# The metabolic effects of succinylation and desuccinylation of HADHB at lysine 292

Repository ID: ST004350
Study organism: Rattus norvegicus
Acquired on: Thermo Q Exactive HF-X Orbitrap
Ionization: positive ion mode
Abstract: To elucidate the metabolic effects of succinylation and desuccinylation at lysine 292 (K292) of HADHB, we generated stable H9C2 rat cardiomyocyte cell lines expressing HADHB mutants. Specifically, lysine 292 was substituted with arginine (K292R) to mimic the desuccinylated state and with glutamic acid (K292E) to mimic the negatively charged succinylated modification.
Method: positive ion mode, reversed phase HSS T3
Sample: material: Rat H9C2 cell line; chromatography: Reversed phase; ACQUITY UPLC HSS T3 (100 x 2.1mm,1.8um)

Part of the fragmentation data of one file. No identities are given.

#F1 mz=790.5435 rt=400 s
60.0817|54
86.0972|234
124.9996|123
184.0734|999
185.0775|80

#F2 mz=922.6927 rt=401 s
85.0290|999
184.0728|49
341.2654|57
403.3609|508
404.3633|62

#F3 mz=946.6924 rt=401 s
85.0290|999
184.0729|47
341.2719|59
403.3606|477
404.3625|55

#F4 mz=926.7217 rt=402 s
85.0290|999
184.0725|54
341.2711|62
403.3593|509
404.3619|52

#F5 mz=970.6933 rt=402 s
85.0291|999
86.0970|47
104.1080|62
184.0731|138
239.2387|32
341.2656|37
403.3617|394
404.3632|52

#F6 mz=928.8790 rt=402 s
85.0291|999
86.0319|37
147.1209|35
184.0731|60
341.2659|69
403.3617|479
404.3637|125

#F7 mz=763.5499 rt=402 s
60.0816|55
86.0971|226
124.9995|116
184.0730|999
185.0775|78
763.5486|547

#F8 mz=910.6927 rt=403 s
85.0290|999
147.1206|36
184.0729|65
341.2656|65
403.3612|507
404.3632|62

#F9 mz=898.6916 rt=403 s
85.0291|999
184.0730|64
341.2658|56
403.3617|464
404.3638|64

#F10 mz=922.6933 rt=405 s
85.0290|999
104.1075|33
184.0730|102
341.2698|45
403.3597|494
404.3611|58

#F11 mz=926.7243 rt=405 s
85.0291|999
184.0734|37
341.2666|63
403.3618|538
404.3645|45

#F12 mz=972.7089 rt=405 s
85.0290|999
104.1078|48
184.0725|116
341.2705|64
403.3597|485
404.3616|60

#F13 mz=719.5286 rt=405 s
59.0496|37
60.0810|40
69.0704|39
86.0971|257
89.0598|46
104.1076|36
125.0008|104
184.0730|999
185.0772|62
301.0385|89
719.5256|872

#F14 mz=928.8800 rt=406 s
85.0290|999
86.0318|32
147.1206|30
341.2650|61
403.3609|517
404.3632|111

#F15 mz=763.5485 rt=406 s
60.0816|45
86.0972|217
124.9995|112
184.0731|999
185.0775|77
763.5494|582

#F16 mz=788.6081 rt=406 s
60.0815|48
86.0971|193
124.9995|122
184.0731|999
185.0777|47

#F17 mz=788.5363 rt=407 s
60.0816|50
86.0971|225
124.9994|123
184.0731|999
185.0777|55

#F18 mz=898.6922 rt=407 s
85.0290|999
147.1207|33
184.0730|55
341.2654|60
403.3609|486
404.3631|60

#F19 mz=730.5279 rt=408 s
60.0817|37
86.0971|212
124.9995|131
184.0731|999
185.0776|31

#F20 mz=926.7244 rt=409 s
85.0290|999
104.1074|41
147.1208|30
184.0727|76
341.2650|60
403.3600|568
404.3623|64

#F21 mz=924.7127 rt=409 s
85.0291|999
104.1076|36
147.1208|31
184.0734|150
301.0441|34
341.2670|57
403.3615|432
404.3621|59

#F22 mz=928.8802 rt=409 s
85.0291|999
86.0318|40
147.1206|30
184.0730|43
341.2662|58
403.3616|456
404.3637|104

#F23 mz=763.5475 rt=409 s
60.0817|41
86.0972|231
124.9994|123
184.0730|999
185.0771|96
186.0782|32
763.5485|353

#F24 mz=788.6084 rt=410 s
60.0816|43
86.0972|214
124.9995|116
184.0731|999
185.0775|55

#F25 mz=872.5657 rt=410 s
71.0860|40
86.0970|229
104.1076|45
124.9996|117
184.0728|999
185.0772|52
264.2684|33
301.0217|47
301.0553|33

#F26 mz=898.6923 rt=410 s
85.0291|999
147.1209|32
184.0731|59
341.2661|63
403.3618|513
404.3647|61

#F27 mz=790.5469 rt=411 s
60.0814|45
86.0971|217
101.0596|68
124.9994|119
184.0731|999
185.0774|87

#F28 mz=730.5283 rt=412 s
60.0816|43
86.0971|215
124.9995|127
184.0731|999
185.0771|36

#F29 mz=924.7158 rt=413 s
71.0860|46
85.0291|999
86.0970|39
89.0607|32
184.0734|155
301.0273|31
341.2635|50
403.3615|480
404.3670|67

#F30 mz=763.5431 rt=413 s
60.0816|46
86.0971|224
124.9995|118
184.0731|999
185.0773|91
763.5491|176
